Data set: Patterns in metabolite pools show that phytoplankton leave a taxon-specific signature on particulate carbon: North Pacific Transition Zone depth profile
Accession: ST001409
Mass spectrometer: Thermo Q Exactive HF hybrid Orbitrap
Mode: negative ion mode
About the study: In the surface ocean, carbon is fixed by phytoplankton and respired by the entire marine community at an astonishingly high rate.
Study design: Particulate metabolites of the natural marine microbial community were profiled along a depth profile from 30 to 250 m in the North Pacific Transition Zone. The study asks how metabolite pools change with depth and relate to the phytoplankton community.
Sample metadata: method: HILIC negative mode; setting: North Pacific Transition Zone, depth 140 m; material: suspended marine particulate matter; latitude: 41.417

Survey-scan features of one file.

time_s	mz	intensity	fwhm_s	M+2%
429	173.045	9.4e4	5	-
430	61.027	3.4e5	16	-
430	102.055	1.2e5	20	-
431	148.051	1.3e5	5	-
431	111.019	1.1e5	7	-
432	123.055	1.8e5	7	-
433	119.034	8.3e4	7	-
434	270.069	1.0e5	6	-
434	269.073	7.3e4	12	-
434	100.039	1.0e5	14	-
435	135.944	3.8e5	199	-
435	82.029	2.3e5	21	-
435	60.974	1.7e5	22	-
436	72.992	1.3e5	10	-
436	129.055	1.3e5	13	-
436	140.965	1.2e5	18	-
437	61.003	2.8e5	10	-
437	61.998	1.7e5	9	-
437	173.045	1.1e5	12	-
438	238.109	1.2e5	25	-
438	88.003	1.0e5	14	-
439	157.015	1.5e5	24	-
440	96.976	1.4e5	18	-
440	133.984	1.0e5	9	-
440	338.910	8.9e4	9	-
441	102.988	1.7e5	32	-
442	132.056	4.1e5	7	-
442	123.055	1.7e5	15	-
442	92.024	1.6e5	7	-
443	426.839	4.0e5	11	-
443	562.875	1.7e5	8	-
443	130.930	1.5e5	10	-
443	118.040	1.3e5	4	-
443	249.970	1.3e5	29	-
443	132.867	1.0e5	6	-
443	80.011	9.0e4	7	-
443	184.109	7.3e4	12	-
443	284.268	9.0e4	7	-
444	129.091	1.5e5	24	-
444	437.803	1.1e5	11	-
445	125.899	4.0e5	47	-
447	81.045	1.7e5	16	-
448	178.072	3.6e5	18	-
448	131.084	2.1e5	18	-
448	119.034	1.2e5	9	-
449	145.051	4.5e5	7	-
449	92.024	2.7e5	4	-
449	124.051	2.4e5	12	-
449	86.024	2.1e5	20	-
449	82.029	1.8e5	5	-
449	148.051	1.4e5	12	-
449	134.035	1.4e5	12	-
449	110.035	1.3e5	14	-
450	116.071	2.1e5	18	-
450	91.039	1.7e5	9	-
451	60.967	3.4e5	6	-
451	95.979	2.0e5	27	-
452	61.011	2.2e5	4	-
452	134.981	9.1e4	6	-
453	60.957	2.9e5	12	-
453	72.992	1.5e5	9	-
454	151.062	2.3e5	15	-
454	112.998	1.4e5	44	-
454	249.970	1.0e5	12	-
454	101.023	1.1e5	11	-
454	88.003	1.1e5	9	-
455	127.896	2.0e5	15	-
455	107.933	1.9e5	85	-
455	437.803	1.5e5	12	-
455	154.087	1.2e5	12	-
455	114.019	1.2e5	4	-
455	140.965	1.1e5	12	-
456	61.027	4.0e5	14	-
456	61.036	3.5e5	28	-
456	190.975	1.2e5	6	-
457	117.018	1.1e5	32	-
458	79.956	1.2e5	20	-
460	194.868	1.8e5	34	-
460	377.143	1.4e5	16	-
461	61.008	2.3e5	16	-
461	91.039	1.0e5	17	-
462	196.866	1.3e5	46	-
463	212.835	3.6e5	25	-
464	216.830	1.5e5	52	-
466	102.988	1.2e5	6	-
466	284.268	1.1e5	21	-
467	61.027	3.6e5	11	-
468	90.970	3.4e5	45	-
469	91.029	3.5e5	5	-
469	82.029	2.3e5	5	-
469	60.974	2.0e5	22	-
469	120.056	1.8e5	6	-
469	133.051	1.3e5	9	-
471	129.091	1.3e5	15	-
472	60.957	3.5e5	60	-
472	96.976	1.4e5	13	-
473	214.833	3.9e5	44	-
473	348.870	3.6e5	25	-
473	239.140	1.3e5	24	-
474	167.053	1.6e5	14	-
